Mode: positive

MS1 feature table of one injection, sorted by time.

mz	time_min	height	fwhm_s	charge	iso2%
275.890	7.84	1.1e1	7	-	-
182.983	7.89	1.9e1	5	-	-
112.961	7.89	1.7e1	4	-	-
552.329	7.90	1.3e1	6	-	-
111.518	7.90	1.1e1	6	-	-
158.007	7.92	1.2e1	3	-	-
524.259	7.93	1.3e1	3	-	-
617.225	7.94	1.1e1	3	-	-
283.244	7.95	3.4e1	6	-	-
505.284	7.95	2.4e1	4	-	-
680.267	7.95	2.3e1	4	-	-
682.271	7.95	1.9e1	4	-	-
184.986	7.95	1.1e1	6	-	-
303.882	7.97	1.0e1	3	-	-
531.292	7.98	4.9e1	4	1	-
299.236	7.98	2.5e1	5	-	-
513.278	7.98	2.1e1	6	-	-
241.893	7.98	1.7e1	9	-	-
485.294	7.98	1.5e1	4	-	-
514.302	7.98	1.2e1	4	-	-
511.265	7.98	1.1e1	4	-	-
736.185	7.98	9.6e0	5	-	-
547.294	7.99	2.4e1	4	-	-
565.311	7.99	1.3e1	3	-	-
636.239	8.00	2.4e1	3	-	-
182.989	8.00	1.3e1	3	-	-
100.509	8.02	1.5e1	19	-	-
112.962	8.02	1.3e1	4	-	-
114.968	8.03	1.0e1	4	-	-
154.990	8.03	2.9e1	5	-	-
111.518	8.03	1.7e1	4	-	-
171.997	8.03	1.4e1	5	-	-
158.003	8.04	1.2e1	6	-	-
139.021	8.04	1.0e1	4	-	-
139.990	8.06	2.8e1	12	-	-
301.260	8.08	1.9e1	2	-	-
169.979	8.08	1.9e1	5	-	-
258.889	8.09	1.1e1	4	-	-
159.968	8.10	1.8e1	5	-	-
145.933	8.10	1.3e1	4	-	-
114.974	8.10	1.1e1	5	-	-
171.993	8.12	2.2e1	7	-	-
111.521	8.13	1.6e1	13	-	-
112.957	8.14	1.9e1	8	-	-
169.976	8.14	1.7e1	5	-	-
241.890	8.14	1.4e1	8	-	-
111.981	8.14	3.4e1	7	-	-
115.967	8.19	2.1e1	27	-	-
171.997	8.20	1.4e1	5	-	-
154.993	8.21	2.4e1	13	-	-
171.992	8.23	1.3e1	4	-	-
186.959	8.26	4.6e1	11	-	-
169.981	8.27	2.6e1	9	-	-
143.960	8.27	1.8e1	9	-	-
111.984	8.28	3.1e1	22	-	-
228.196	8.30	2.4e1	6	-	-
112.014	8.31	3.5e1	6	-	-
114.967	8.31	1.2e1	8	-	-
159.968	8.40	1.5e1	4	-	-
186.959	8.41	5.0e1	5	-	-
115.964	8.43	1.9e1	11	-	-
184.984	8.43	1.1e1	5	-	-
547.291	8.44	1.4e1	4	-	-
139.990	8.46	2.2e1	7	-	-
169.978	8.46	2.1e1	4	-	-
126.958	8.46	1.1e1	4	-	-
154.992	8.46	2.1e1	4	-	-
258.889	8.46	1.3e1	9	-	-
158.007	8.47	1.8e1	10	-	-
113.016	8.47	1.1e1	5	-	-
143.963	8.48	1.4e1	5	-	-
223.068	8.50	1.1e1	4	-	-
145.934	8.52	1.6e1	7	-	-
169.977	8.53	1.6e1	3	-	-
130.009	8.55	1.0e1	4	-	-
112.017	8.56	4.6e1	68	-	-
113.015	8.57	9.8e0	6	-	-
186.959	8.58	5.1e1	16	-	-
143.959	8.58	1.3e1	5	-	-
154.993	8.60	2.0e1	4	-	-
409.163	8.62	1.0e1	4	-	-
112.962	8.63	1.3e1	6	-	-
241.888	8.63	1.5e1	5	-	-
117.961	8.65	1.4e1	4	-	-
111.989	8.66	1.8e1	4	-	-
171.992	8.66	1.4e1	11	-	-
128.951	8.67	4.5e1	6	-	-
241.884	8.67	1.3e1	6	-	-
145.935	8.67	1.3e1	3	-	-
171.999	8.68	1.5e1	4	-	-
143.964	8.68	1.9e1	5	-	-
156.970	8.69	1.4e1	9	-	-
115.966	8.71	2.8e1	33	-	-
139.988	8.73	1.9e1	5	-	-
113.016	8.74	1.2e1	4	-	-
130.008	8.74	1.2e1	3	-	-
114.969	8.76	1.0e1	3	-	-
112.517	8.76	1.0e1	6	-	-
274.282	8.77	1.4e1	3	-	-
159.966	8.77	1.3e1	4	-	-
